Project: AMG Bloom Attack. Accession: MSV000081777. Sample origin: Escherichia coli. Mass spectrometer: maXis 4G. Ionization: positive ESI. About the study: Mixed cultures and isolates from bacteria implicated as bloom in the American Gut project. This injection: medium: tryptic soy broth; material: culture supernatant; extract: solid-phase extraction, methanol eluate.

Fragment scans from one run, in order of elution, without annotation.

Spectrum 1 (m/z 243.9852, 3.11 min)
mz = { 228.0213,227.0102,226.0311,217.0036,216.0041,213.0386,198.0544,198.0007,181.0086,175.0418,172.0353,171.0226,170.0190,159.0275,154.0030,149.0070,137.0141,132.0425,130.9890,122.0344,120.0249,107.0066,106.9965,103.0139,98.0144,86.0540,83.9373,79.0180 };
abundance = { 9,9,9,10,100,19,8,67,13,10,22,9,49,9,38,8,11,10,13,8,36,13,12,8,13,11,8,17 };

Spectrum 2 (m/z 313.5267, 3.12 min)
mz = { 301.9940,300.9915,274.0127,273.0109,255.0067,230.9843,216.9704,206.9671,205.9617,204.9789,187.9586,186.9772,186.0135,185.9870,184.9862,183.0655,178.9811,177.9805,159.9758,135.9872,131.9939,120.0253,117.0199,116.0171,86.0572 };
abundance = { 6,55,12,82,3,5,3,6,59,6,15,2,4,2,3,6,8,100,11,2,10,3,4,90,21 };

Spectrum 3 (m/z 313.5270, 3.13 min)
mz = { 301.9942,300.9931,274.0144,273.0110,255.0063,230.9822,216.9745,206.9642,205.9620,204.9791,187.9609,186.9736,186.0154,183.0652,178.9814,177.9800,160.9822,159.9773,132.9789,131.9935,117.0182,116.0173,86.0568 };
abundance = { 7,68,15,100,6,3,4,5,43,4,8,2,4,7,8,79,2,14,3,5,4,77,19 };

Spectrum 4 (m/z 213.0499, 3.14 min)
mz = { 213.0490,211.0504,199.0047,196.9918,195.0278,194.9991,194.0448,192.0146,189.0370,187.0349,185.0805,166.0677,155.0821,155.0061,153.0949,152.0207,151.0520,142.9944,139.9851,139.0714,138.0805,107.0352,99.0422,91.0166,87.0589,86.0582,84.9187,83.0567 };
abundance = { 100,7,2,3,2,3,3,3,4,2,2,2,3,3,2,2,3,2,2,4,4,3,3,2,3,8,2,3 };

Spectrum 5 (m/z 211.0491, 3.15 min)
mz = { 211.0492,195.9711,195.0541,194.0248,184.0650,183.0700,166.0489,156.0167,154.0016,140.0780,138.0640,137.0114,136.0511,134.0392,127.9956,127.0289,114.0428,110.9939,98.0138,86.0556 };
abundance = { 100,1,1,1,2,2,1,1,3,1,2,1,1,1,1,2,3,1,2,13 };

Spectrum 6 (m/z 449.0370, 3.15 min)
mz = { 449.0329,447.0533,446.0611,403.0578,332.0118,312.0531,304.0355,273.0108,244.0194,237.0125,236.0081,235.0015,216.0464,215.0416,213.0281,207.0562,207.0177,182.0126,180.0382,179.0374,169.0586,144.0141,137.0094,124.0032,122.9994,120.0282,116.0172,86.0563 };
abundance = { 9,4,3,5,3,2,3,6,3,3,5,85,8,90,4,3,5,3,10,100,5,3,3,4,10,4,5,2 };

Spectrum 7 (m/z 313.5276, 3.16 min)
mz = { 301.9952,300.9941,274.0139,273.0114,255.0081,230.9843,216.9753,211.0477,206.9655,205.9626,204.9785,187.9601,186.0158,183.0653,178.9826,177.9804,159.9780,135.9873,117.9848,117.0199,116.0175,86.0568 };
abundance = { 10,65,16,100,3,2,3,2,6,48,6,13,4,11,5,74,16,2,2,7,88,20 };

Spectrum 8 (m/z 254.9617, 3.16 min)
mz = { 254.9611,253.0417,245.0064,237.9562,236.9562,228.9864,227.9811,226.9785,217.9046,216.0031,208.9755,197.0361,195.0271,194.0355,183.9806,182.9754,181.9987,181.9794,180.9943,166.9946,163.0692,155.0041,153.9934,139.9849,139.9653,128.0025,125.0786,91.0126 };
abundance = { 100,3,3,3,10,5,14,74,3,3,31,4,6,3,3,3,4,7,77,4,3,3,19,10,3,3,3,3 };

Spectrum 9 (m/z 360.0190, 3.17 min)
mz = { 360.0181,358.0877,358.0162,342.0143,324.0125,314.0342,301.0270,300.0261,296.0325,283.0258,282.0214,271.0338,270.0272,258.0320,254.0390,213.9897,198.0012,194.0104,184.9994,182.0127,180.0009,170.0195,168.0055,166.9968,158.0217,156.0108,155.0022,102.9918 };
abundance = { 100,13,8,9,8,21,8,82,13,9,35,6,55,24,9,14,11,8,10,16,7,12,24,11,6,25,13,20 };

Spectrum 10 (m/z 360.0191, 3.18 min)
mz = { 360.0203,358.0871,342.0151,324.0148,314.0363,301.0272,300.0244,298.0109,296.0337,283.0235,282.0228,271.0288,270.0273,258.0336,254.0397,224.0417,213.9898,202.0306,184.9995,182.0129,180.0011,170.0194,168.0064,166.9971,156.0111,155.0022,128.0060,102.9918 };
abundance = { 100,17,11,11,22,10,73,5,18,7,36,9,54,22,7,5,6,5,9,8,8,9,17,9,16,7,5,28 };

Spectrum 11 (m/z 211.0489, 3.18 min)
mz = { 211.0493,184.0653,183.0715,166.9928,164.0580,160.9977,155.0835,154.0034,152.9932,150.0451,142.9666,140.0788,139.0739,138.0663,129.9922,129.0130,127.0273,126.0160,117.0061,114.0403,110.0216,99.0181,98.0152,94.0311,93.0271,91.0191,86.0563,78.0315 };
abundance = { 100,1,6,2,1,1,4,6,1,1,1,1,1,4,1,1,1,1,1,4,1,3,7,2,1,1,18,1 };

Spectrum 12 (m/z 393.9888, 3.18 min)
mz = { 393.9895,392.0543,375.9835,359.0157,334.9955,333.9937,331.9777,329.9984,315.9926,305.0010,303.9964,292.0029,288.0106,260.0288,258.0134,184.9997,179.9989,169.0121,168.0055,166.9961,156.0095,155.0034,129.0090,107.0003,103.0053,102.9917,91.0130,79.0197 };
abundance = { 100,26,17,7,11,87,10,11,41,20,54,35,7,7,13,12,14,7,24,11,19,19,7,9,12,15,12,8 };

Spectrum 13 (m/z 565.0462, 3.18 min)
mz = { 468.0432,409.0631,371.0318,344.0272,342.0277,326.0619,300.0308,269.0638,245.0122,231.0092,230.0093,229.0493,226.0174,223.0794,220.9924,215.0433,212.9928,199.0184,198.0370,197.0386,195.0283,193.0108,171.0721,125.9991,120.0276,116.0198,115.0355,86.0569 };
abundance = { 14,12,12,50,12,19,15,25,17,14,81,16,41,33,25,35,18,40,20,12,17,100,31,12,18,12,13,30 };

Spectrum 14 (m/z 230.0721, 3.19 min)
mz = { 230.0700,212.0668,184.0906,181.0164,133.0407,132.0426,99.0347,87.0616,86.0568 };
abundance = { 7,5,6,6,4,100,26,2,59 };

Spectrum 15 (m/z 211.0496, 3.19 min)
mz = { 211.0505,194.9975,194.0325,192.0294,188.0007,185.0776,183.0675,183.0429,170.0183,166.9956,165.0510,155.0852,154.0046,153.9792,151.0200,148.0472,141.0302,138.0609,127.0312,121.9364,114.0414,112.0123,111.0221,99.0325,98.9961,98.0157,86.0569,82.0263 };
abundance = { 100,1,2,2,2,4,12,5,1,1,2,2,9,1,1,1,1,3,2,2,4,2,1,2,1,9,19,1 };

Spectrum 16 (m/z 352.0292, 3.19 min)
mz = { 352.0296,237.0038,236.0052,235.0022,207.0226,195.0269,180.0399,179.0377,137.0443,122.9984,116.0190 };
abundance = { 50,2,12,100,6,2,8,67,3,11,3 };

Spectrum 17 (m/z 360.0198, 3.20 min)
mz = { 360.0181,358.0891,358.0214,342.0232,301.0248,300.0234,298.0161,297.0255,296.0307,288.0473,282.0175,270.0286,258.0361,253.0843,231.0198,230.0163,224.0494,202.0320,182.0112,169.0146,168.0052,166.9964,156.0091,145.0140,141.0052,120.0232,116.0100,102.9937 };
abundance = { 82,100,22,26,22,87,20,20,35,21,38,49,40,19,23,47,20,45,23,23,67,20,94,20,28,21,27,38 };

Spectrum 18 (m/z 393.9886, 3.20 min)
mz = { 393.9891,392.0581,375.9868,334.9980,333.9974,330.0021,315.9917,303.9975,292.0019,217.0350,211.0181,207.0202,183.0120,182.0168,169.0098,168.0024,166.0071,156.0086,153.0329,151.0512,136.0136,135.0300,130.9899,116.0174,105.0242,102.9923,91.0119,79.0174 };
abundance = { 100,59,19,20,74,20,40,71,24,18,14,22,16,18,18,15,15,23,35,14,25,17,24,29,43,47,36,14 };

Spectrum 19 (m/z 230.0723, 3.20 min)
mz = { 230.0739,213.0071,212.0708,206.9725,202.0495,187.9717,185.0905,184.0869,181.0168,172.0044,170.0096,155.0228,133.0428,132.0419,125.0158,119.9915,115.0022,100.0390,99.0356,97.0377,97.0189,87.0572,86.0581 };
abundance = { 6,3,5,2,3,3,4,7,16,3,2,3,7,100,4,2,3,2,24,4,4,8,86 };

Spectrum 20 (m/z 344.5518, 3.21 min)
mz = { 325.9966,257.0182,250.0509,249.0479,244.0159,229.0534,227.0012,222.0634,221.0665,214.0348,209.0463,193.0867,178.0393,163.0152,154.0391,153.0327,151.0534,147.0086,137.0477,129.9903,125.0528,123.0217,118.0077,114.9904,101.0212,100.0294,86.0567,84.0074 };
abundance = { 5,8,16,100,17,6,25,6,68,8,13,21,8,11,7,30,6,14,6,18,6,5,5,5,9,6,5,6 };

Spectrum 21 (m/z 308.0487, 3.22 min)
mz = { 263.0130,262.0606,183.0051,182.0001,165.9819,164.9808,149.0037,146.9790,137.0155,136.0148,127.0549,122.9887,118.9931,91.0115 };
abundance = { 2,5,6,100,3,35,3,5,6,84,10,8,5,3 };

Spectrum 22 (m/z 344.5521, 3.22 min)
mz = { 272.0209,249.0512,234.0442,229.0515,227.0011,221.0649,209.0521,206.0185,205.0813,193.9678,193.0915,188.0638,182.0163,180.9985,177.9775,167.0476,163.9680,153.0975,153.0318,150.0058,147.0101,146.9874,137.0435,135.0356,120.0267,106.9994,101.0266,86.0577 };
abundance = { 16,100,28,24,51,72,68,16,15,17,18,27,22,16,17,17,16,15,47,17,37,19,17,27,25,15,19,23 };

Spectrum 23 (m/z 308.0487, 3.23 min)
mz = { 306.0844,262.0616,183.0035,182.0008,164.9808,146.9783,137.0168,136.0142,128.0615,127.0543,122.9887,118.9962,91.0133 };
abundance = { 5,4,10,100,37,6,5,91,3,7,7,9,3 };

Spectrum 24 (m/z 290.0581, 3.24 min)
mz = { 290.0567,288.0442,262.0763,249.0340,248.0290,247.0213,220.0444,208.0571,205.9983,204.9885,203.9865,186.0155,178.0560,177.0063,176.0066,167.9774,164.0113,163.0096,160.0276,150.0282,149.0439,148.0215,137.0082,133.0190,122.0485,116.0201,110.0208,109.0265 };
abundance = { 100,5,4,8,86,13,2,3,3,9,16,3,2,2,11,15,3,2,3,2,3,7,4,2,2,3,4,2 };

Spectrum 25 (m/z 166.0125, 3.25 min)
mz = { 166.0152,161.9332,150.0472,149.0127,148.9974,147.0294,146.0520,139.0537,138.0647,137.0601,130.9809,125.0142,124.0400,123.0322,122.9920,122.0308,121.0259,120.0271,111.0672,111.0074,109.0328,96.0379,93.0279,84.9230,82.0283 };
abundance = { 23,4,3,3,2,11,6,13,12,2,4,3,3,5,5,12,9,100,6,3,8,3,4,9,7 };

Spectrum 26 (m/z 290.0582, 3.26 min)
mz = { 290.0570,288.0408,259.9850,251.0428,249.0263,248.0280,247.0236,246.9934,246.0835,242.0595,223.0594,219.0207,218.0050,206.0171,204.9919,203.9814,197.0089,176.0029,165.0103,160.0311,147.0266,130.9976,120.0037,116.0172,110.0235,89.0022,86.0561,83.0351 };
abundance = { 100,15,6,10,7,57,26,7,10,13,11,9,9,8,9,15,6,8,8,9,8,8,9,16,9,8,19,7 };

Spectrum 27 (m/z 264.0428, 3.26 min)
mz = { 264.0433,167.0157,166.0127,148.9923,121.0293,120.0270,99.0352 };
abundance = { 4,9,89,5,7,100,13 };

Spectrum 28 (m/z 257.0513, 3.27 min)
mz = { 257.0517,240.0495,239.0489,228.0547,227.0545,226.0438,225.0381,224.0246,222.9994,212.0369,211.0239,209.9843,198.0213,185.0389,183.9989,182.9541,181.0968,169.0180,151.0210,138.0168,134.0223,133.0188,131.0242,129.0127,121.0174,119.0281,108.0189,96.0268 };
abundance = { 100,2,9,3,24,2,3,2,1,2,2,2,3,2,2,2,1,2,4,2,2,3,2,2,4,3,2,3 };

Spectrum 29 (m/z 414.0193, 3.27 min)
mz = { 414.0210,387.0328,386.0326,368.0313,340.0518,298.9944,247.0339,244.0255,214.9850,202.0014,187.9888,183.0310,182.0353,182.0140,169.9905,169.0022,168.0014,166.9988,164.0211,147.0133,144.0154,136.0530,132.0214,130.0051,116.0171,115.0016,112.0617,112.0097 };
abundance = { 100,12,35,27,9,9,8,7,6,8,26,9,21,14,8,21,7,6,13,7,7,6,6,26,8,8,6,7 };

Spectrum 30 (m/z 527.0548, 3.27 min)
mz = { 300.0075,299.0063,272.0267,271.0243,229.0533,200.9853,199.9822,184.9655,171.9997,144.9987 };
abundance = { 3,35,4,30,15,11,100,3,11,3 };

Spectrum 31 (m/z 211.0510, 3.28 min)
mz = { 211.0507,193.0453,192.9939,192.0249,183.0661,167.9942,166.0470,160.9547,155.0849,155.0115,154.0224,154.0030,148.0054,146.9594,146.9273,146.0352,140.0801,139.9851,138.0668,118.0048,115.0370,114.0363,99.0188,98.0153,87.0577,87.0045,86.0577,84.0431 };
abundance = { 100,1,1,1,11,1,1,1,2,2,1,3,1,1,2,1,1,1,4,1,1,1,1,4,1,1,10,1 };

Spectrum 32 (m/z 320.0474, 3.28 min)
mz = { 320.0501,318.0427,315.9993,315.0042,288.0284,287.0229,257.0777,256.0771,248.9924,219.9731,218.9917,210.0961,201.9733,193.0226,191.9913,180.0983,173.9875,167.9763,166.9819,165.9789,148.9598,146.9914,146.0080,119.0050,116.0185,103.0077,86.0580,74.9899 };
abundance = { 20,6,5,26,7,38,9,74,5,18,5,20,7,6,48,13,18,7,14,100,20,5,4,9,38,9,17,10 };

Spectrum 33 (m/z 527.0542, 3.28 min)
mz = { 525.0383,378.0530,300.9959,300.0088,299.0062,279.0458,273.0183,272.0286,271.0247,244.0181,230.0565,229.0545,227.0098,205.9665,200.9826,199.9822,197.0465,194.0021,187.9553,181.0492,172.0028,167.0062,145.0014,120.0250,116.0196,115.0042,105.0230,86.0566 };
abundance = { 3,2,2,7,39,3,5,12,32,4,5,24,4,2,9,100,3,2,3,3,9,2,3,2,4,2,3,2 };

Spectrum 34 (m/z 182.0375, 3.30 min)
mz = { 182.0389,174.0163,168.9839,165.0065,164.0527,163.9971,162.9931,154.0546,153.0722,153.0329,152.0287,148.9999,141.9000,139.9338,138.0175,137.9943,137.0694,136.0525,135.0121,127.0688,123.0358,118.0060,111.0427,99.0047,94.0238,86.0558,85.0384,80.0130 };
abundance = { 100,6,6,3,6,11,5,5,15,6,7,6,6,6,8,6,7,21,5,4,11,4,7,6,33,8,6,23 };

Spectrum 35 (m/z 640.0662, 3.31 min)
mz = { 640.0686,525.0588,497.0745,413.0176,412.0156,360.0347,327.0670,326.0648,316.0117,315.0099,288.0277,287.0240,263.0267,245.0057,230.0139,229.0538,220.9784,219.9763,212.0552,211.0518,201.9712,192.9936,191.9926,183.0690,173.9893,154.0544,146.0074,116.0180 };
abundance = { 5,13,8,8,56,27,13,70,9,44,21,100,9,5,10,10,13,41,9,53,15,7,41,45,10,8,4,12 };

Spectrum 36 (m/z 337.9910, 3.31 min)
mz = { 337.9881,336.0224,326.0052,320.9912,319.9882,304.9756,292.0068,291.9770,275.0237,273.9999,259.9920,250.0090,246.0204,225.9806,222.9947,216.9993,208.0059,170.9957,157.0269,145.9983,143.9832,137.0129,130.9927,130.0067,127.9933,125.0180,120.0279,86.0592 };
abundance = { 14,20,9,29,100,10,10,8,8,60,9,9,11,8,11,9,8,12,9,19,40,10,13,26,11,10,10,10 };

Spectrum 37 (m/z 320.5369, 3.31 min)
mz = { 316.0066,315.0078,289.0244,288.0260,287.0243,274.0100,269.0336,256.0662,245.9815,220.9848,219.9725,218.9969,198.9680,193.0046,191.9932,173.9949,162.0176,154.9938,154.0500,150.0228,147.9885,146.9886,146.0062,133.0006,117.0209,116.0201,87.0616,86.0557 };
abundance = { 17,62,9,26,79,11,16,11,12,26,46,14,10,16,74,15,10,11,10,11,9,14,18,10,11,100,9,34 };

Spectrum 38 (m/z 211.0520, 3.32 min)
mz = { 211.0520,195.0261,195.0022,193.9986,192.9919,191.9838,184.9915,183.0695,182.9727,170.9668,170.0028,169.0019,168.9595,167.9942,166.9863,165.9897,164.0305,155.0863,140.9904,139.9857,138.0685,137.0135,127.0293,114.0396,98.0171,87.0608,86.0573,80.0149 };
abundance = { 100,1,1,3,24,2,2,4,1,1,4,18,1,1,5,1,1,3,1,1,1,1,1,3,3,2,9,1 };

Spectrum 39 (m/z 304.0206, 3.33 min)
mz = { 302.0550,299.0140,287.0197,286.0223,264.0564,263.0064,261.0153,258.0026,256.0216,234.0461,229.9800,214.0434,188.0611,186.0120,180.0012,177.9904,170.9890,162.0186,157.0091,153.9659,150.0085,148.0158,143.9810,143.0091,141.0448,138.0662,132.9909,132.0206 };
abundance = { 35,12,30,81,12,11,21,16,10,19,100,11,56,16,19,11,20,11,10,9,9,15,11,9,9,12,9,10 };

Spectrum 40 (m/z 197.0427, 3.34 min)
mz = { 197.0414,183.0128,180.9966,180.0339,169.0618,167.0072,155.0147,154.0059,152.0379,142.0820,141.0788,132.9753,127.0375,125.0592,125.0394,125.0104,124.0572,123.0348,122.0322,121.0226,117.0178,110.0132,108.0193,100.0292,99.0211,98.0174,97.9688,82.0293 };
abundance = { 100,1,1,1,4,1,1,5,2,1,1,1,1,1,1,1,2,1,1,2,1,1,1,1,1,2,1,1 };

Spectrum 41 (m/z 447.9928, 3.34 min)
mz = { 447.9903,421.0139,420.0087,402.0113,374.0287,298.9959,255.0029,228.9982,220.9979,217.0032,216.0057,214.9859,207.0220,206.0260,193.0128,187.9888,170.0211,169.0035,168.0047,165.9948,157.0172,156.0155,147.0323,145.9957,144.0163,130.9907,130.0092,116.0182 };
abundance = { 100,16,61,29,22,16,19,12,13,10,27,23,12,26,18,29,26,24,12,12,10,14,9,16,13,13,25,10 };

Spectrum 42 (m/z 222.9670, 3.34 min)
mz = { 222.9655,216.8535,211.0424,210.0249,209.9191,208.9216,206.9516,205.0659,196.9259,195.0069,193.0856,191.9177,190.9202,185.9975,172.9399,155.0538,149.0351,123.0303,122.0076,120.0283,119.9444,108.8439,107.0390 };
abundance = { 100,20,40,20,69,84,40,61,40,29,40,30,16,26,41,32,29,40,29,29,21,26,36 };

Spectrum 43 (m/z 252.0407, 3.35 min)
mz = { 252.0406,233.0542,231.0031,226.9799,226.0246,219.0102,211.0532,208.0794,180.9972,139.0201,135.0327,131.0126,130.0085,124.0403,123.0375,122.0321,103.0133,97.0213 };
abundance = { 75,3,3,3,2,3,2,2,3,2,5,12,100,11,70,2,2,2 };

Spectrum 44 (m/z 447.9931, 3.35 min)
mz = { 447.9888,429.9911,422.0119,420.0090,402.0099,374.0261,244.0167,227.0034,221.0057,216.0102,215.0294,211.0460,207.0251,206.0258,193.0168,187.9878,183.0182,170.0257,168.9995,168.0060,145.9955,144.0170,130.9942,130.0040,116.0164,112.0175,111.0047,86.0565 };
abundance = { 100,14,13,33,18,23,13,13,13,30,13,13,41,34,27,41,14,31,23,29,13,22,14,21,15,15,12,20 };

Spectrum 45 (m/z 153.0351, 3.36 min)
mz = { 153.0357,149.9802,141.9727,141.1091,141.0039,138.0584,135.0317,133.9986,125.0125,123.0363,120.0177,111.0002,110.0296,96.9896,94.0191 };
abundance = { 100,7,7,3,12,4,31,5,10,29,4,6,5,6,5 };

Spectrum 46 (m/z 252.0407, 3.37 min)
mz = { 252.0394,249.1768,240.9368,236.9629,229.0535,211.0618,206.0222,201.9077,199.0153,196.0010,195.0654,194.9699,190.0576,181.0004,177.0284,168.0472,167.0555,150.0060,141.0405,135.0335,130.0079,124.0437,123.0376,117.9900,110.0232,86.0611,84.0457,83.0481 };
abundance = { 92,4,4,6,6,5,4,5,6,3,3,4,4,5,6,4,4,5,10,4,100,3,63,5,5,3,3,6 };

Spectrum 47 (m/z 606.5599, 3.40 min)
mz = { 595.0705,594.0569,583.0734,472.0416,455.0700,375.0238,366.0570,365.0610,345.0335,344.0351,343.0358,342.0289,337.0759,281.0630,245.0187,231.0196,230.0145,227.0035,217.0391,199.0204,183.0699,182.0409,155.0143,154.0545,152.0304,136.0179,120.0271,91.0150 };
abundance = { 6,9,15,7,10,6,6,26,11,34,7,7,15,10,7,9,100,18,15,7,15,14,14,27,6,59,20,7 };

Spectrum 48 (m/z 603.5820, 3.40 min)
mz = { 594.0665,583.0749,375.0318,368.0705,365.0634,365.0347,345.0296,344.0331,337.0797,281.0653,252.0267,247.0134,245.0237,231.0227,230.0148,229.0559,227.0048,217.0390,211.0547,199.0212,183.0707,174.0521,155.0164,154.0566,136.0145,116.0193,86.0587,84.0057 };
abundance = { 14,20,12,15,31,13,15,28,12,11,10,15,12,15,100,11,19,19,11,12,16,15,12,21,25,14,14,11 };

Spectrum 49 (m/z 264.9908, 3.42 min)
mz = { 264.9909,250.0594,250.0229,245.0886,234.7391,233.0318,231.8773,227.9440,223.0812,221.9565,214.9981,206.0043,193.0018,185.9553,182.9740,178.9826,176.0314,167.0726,138.0166,136.0025,126.0039,120.0206,110.9892,99.0359,95.0487 };
abundance = { 100,10,13,17,12,15,7,14,13,10,15,16,33,12,13,7,8,12,8,13,13,23,13,6,11 };

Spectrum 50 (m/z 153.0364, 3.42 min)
mz = { 153.0347,137.0149,136.0119,135.0323,125.0163,123.0362,122.0311,108.0158,97.0339,96.0416 };
abundance = { 100,6,5,30,8,28,4,9,7,7 };

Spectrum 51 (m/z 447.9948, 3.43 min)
mz = { 447.9931,421.0162,420.0139,319.0081,317.9801,316.9819,307.0143,273.0243,261.0037,258.0106,243.0098,214.9889,211.0342,188.9902,187.9903,184.0188,170.0227,169.9904,169.0638,169.0029,155.0016,145.9982,144.0188,142.0060,132.0250,130.0093,118.0122,86.0582 };
abundance = { 61,7,31,15,7,13,14,16,7,7,14,7,8,12,100,6,10,6,6,13,7,43,19,13,14,13,13,7 };
